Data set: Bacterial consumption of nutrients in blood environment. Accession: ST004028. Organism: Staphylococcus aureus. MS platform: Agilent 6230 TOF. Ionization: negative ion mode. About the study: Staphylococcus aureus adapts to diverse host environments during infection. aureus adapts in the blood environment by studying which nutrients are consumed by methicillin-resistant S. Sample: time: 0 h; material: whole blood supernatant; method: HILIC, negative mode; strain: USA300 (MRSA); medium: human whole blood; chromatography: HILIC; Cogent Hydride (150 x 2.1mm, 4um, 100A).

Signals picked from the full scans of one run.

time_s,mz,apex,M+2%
1313,496.840,6.2e3,-
1314,111.857,1.3e4,-
1314,528.843,6.4e3,-
1315,358.987,7.2e3,-
1317,490.878,7.6e3,-
1317,524.834,6.9e3,-
1317,505.881,6.2e3,-
1318,212.955,1.4e4,-
1318,240.932,9.6e3,-
1318,398.904,8.6e3,-
1318,500.855,7.1e3,-
1319,346.908,1.3e4,-
1319,440.880,9.7e3,-
1319,424.895,6.6e3,-
1319,284.943,6.4e3,-
1320,506.870,7.9e3,-
1320,524.827,6.4e3,-
1321,90.133,1.8e4,-
1321,468.865,6.5e3,-
1322,155.006,3.4e4,-
1322,91.614,8.5e3,-
1323,111.864,1.3e4,-
1323,470.866,7.2e3,-
1324,209.956,1.8e4,-
1324,460.870,8.6e3,-
1324,294.946,7.5e3,-
1325,362.881,1.6e4,-
1325,175.967,8.0e3,-
1327,522.835,8.7e3,-
1327,236.949,7.5e3,-
1327,294.892,7.3e3,-
1327,448.859,6.3e3,-
1328,240.932,9.5e3,-
1329,284.941,7.6e3,-
1330,290.935,1.1e4,-
1331,354.921,7.5e3,-
1331,398.902,6.9e3,-
1332,1038.009,8.4e3,-
1332,474.869,6.4e3,-
1333,212.958,1.4e4,-
1333,490.873,7.5e3,-
1333,484.868,7.1e3,-
1333,506.862,6.8e3,-
1333,360.886,6.6e3,-
1333,530.826,6.2e3,-
1334,422.858,6.8e3,-
1335,322.922,7.7e3,-
1335,116.953,6.4e3,-
1336,460.865,6.9e3,-
1336,424.888,6.6e3,-
1337,211.957,9.6e3,-
1337,306.924,9.6e3,-
1337,376.909,8.7e3,-
1337,283.002,6.2e3,-
1337,338.906,6.2e3,-
1338,1021.640,1.2e4,-
1338,354.924,8.7e3,-
1339,240.934,9.2e3,-
1340,522.831,9.4e3,-
1340,276.923,7.4e3,-
1341,209.953,1.8e4,-
1343,472.889,1.1e4,-
1343,454.854,7.0e3,-
1343,236.952,6.8e3,-
1343,486.863,6.6e3,-
1345,500.854,6.5e3,-
1346,438.880,1.1e4,-
1346,289.939,9.4e3,-
1346,522.835,7.7e3,-
1347,346.911,1.1e4,-
1349,262.930,8.9e3,-
1349,486.873,7.2e3,-
1350,362.933,8.7e3,-
1350,550.861,8.5e3,-
1350,231.954,6.2e3,-
1351,308.921,1.0e4,-
1352,206.957,7.5e3,-
1352,360.881,7.0e3,-
1353,432.868,7.6e3,-
1354,211.954,8.6e3,-
1354,1038.008,8.3e3,-
1354,354.925,8.2e3,-
1354,452.853,6.5e3,-
1354,456.863,6.4e3,-
1355,212.955,1.3e4,-
1355,446.882,7.3e3,-
1356,236.952,7.9e3,-
1356,252.935,7.3e3,-
1357,196.953,1.1e4,-
1357,236.946,6.7e3,-
1358,294.894,7.7e3,-
1358,317.939,6.3e3,-
1359,466.870,7.7e3,-
1359,486.868,7.5e3,-
1359,338.900,7.0e3,-
1360,209.956,2.0e4,-
1360,211.958,9.3e3,-
1361,530.828,6.6e3,-
1362,438.877,9.1e3,-
1362,482.860,6.2e3,-
1363,362.932,8.5e3,-
1363,582.844,6.4e3,-
1364,90.131,1.6e4,-
1365,175.965,8.7e3,-
1365,308.920,7.2e3,-
1365,424.891,6.9e3,-
1366,1035.821,6.9e3,-
1366,175.967,6.8e3,-
1366,205.962,6.5e3,-
1366,498.840,6.2e3,-
1367,284.945,6.8e3,-
1368,196.949,1.0e4,-
1369,258.921,8.3e3,-
1370,290.937,1.1e4,-
1370,444.889,8.4e3,-
1371,211.961,9.5e3,-
1372,212.958,1.3e4,-
1372,289.942,9.4e3,-
1373,294.945,6.8e3,-
1373,454.862,6.2e3,-
1374,196.952,1.0e4,-
1374,1038.004,8.6e3,-
1374,281.943,7.6e3,-
1375,276.925,7.5e3,-
1375,464.844,7.0e3,-
1376,240.933,9.3e3,-
1376,352.917,8.6e3,-
1377,290.938,1.0e4,-
1378,209.954,1.8e4,-
1378,446.880,7.1e3,-
1378,374.907,7.1e3,-
1379,484.874,7.4e3,-
1381,212.954,1.2e4,-
1381,360.883,6.9e3,-
1381,502.851,6.2e3,-
1382,434.871,6.7e3,-
1384,90.133,1.6e4,-
1384,446.878,7.2e3,-
1384,206.959,6.9e3,-
1384,454.857,6.7e3,-
1385,276.922,7.1e3,-
1386,212.959,1.4e4,-
1386,111.862,1.3e4,-
1387,444.893,8.2e3,-
1387,236.951,6.8e3,-
1388,209.969,1.7e4,-
1390,211.954,9.6e3,-
1390,276.923,7.6e3,-
1390,338.900,7.2e3,-
1390,252.932,6.2e3,-
1392,262.929,1.0e4,-
1392,294.893,7.9e3,-
1392,352.913,7.4e3,-
1392,474.872,6.6e3,-
1393,236.946,6.4e3,-
1394,476.857,6.2e3,-
1395,240.936,9.7e3,-
1397,354.924,8.4e3,-
1397,550.859,8.2e3,-
1398,209.955,1.8e4,-
1398,276.926,7.3e3,-
1398,206.958,6.8e3,-
1399,258.922,7.8e3,-
1400,231.954,6.2e3,-
1401,362.881,1.6e4,-
1401,211.954,1.1e4,-
1401,362.933,8.4e3,-
1402,454.854,7.2e3,-
1402,424.885,6.2e3,-
1403,524.828,6.8e3,-
1403,528.840,6.4e3,-
1404,1022.577,8.4e3,-
1405,360.886,6.3e3,-
1406,196.952,1.1e4,-
1406,306.923,9.2e3,-
1406,252.935,7.8e3,-
1406,466.874,7.4e3,-
1406,446.872,6.3e3,-
1407,388.885,9.8e3,-
1408,290.935,1.1e4,-
1408,195.939,7.2e3,-
1409,236.946,6.9e3,-
1410,522.834,7.5e3,-
1412,362.887,1.5e4,-
1412,506.868,8.3e3,-
1412,294.946,7.0e3,-
1412,490.866,6.4e3,-
1412,424.888,6.3e3,-
1412,235.032,6.2e3,-
1413,258.922,6.9e3,-
1415,111.863,1.3e4,-
1415,452.859,7.1e3,-
1416,289.942,9.4e3,-
1416,446.881,6.8e3,-
1419,206.956,6.9e3,-
1420,258.919,6.8e3,-
1422,90.130,1.6e4,-
1422,236.950,7.6e3,-
1422,258.926,6.8e3,-
1422,336.925,6.5e3,-
1423,352.913,7.2e3,-
1424,196.947,1.1e4,-
1424,524.826,6.2e3,-
1425,212.955,1.2e4,-
1425,490.873,7.4e3,-
1425,360.883,7.1e3,-
1426,283.001,6.3e3,-
1427,284.947,6.9e3,-
1430,290.938,1.1e4,-
1431,236.950,6.6e3,-
1434,474.870,6.5e3,-
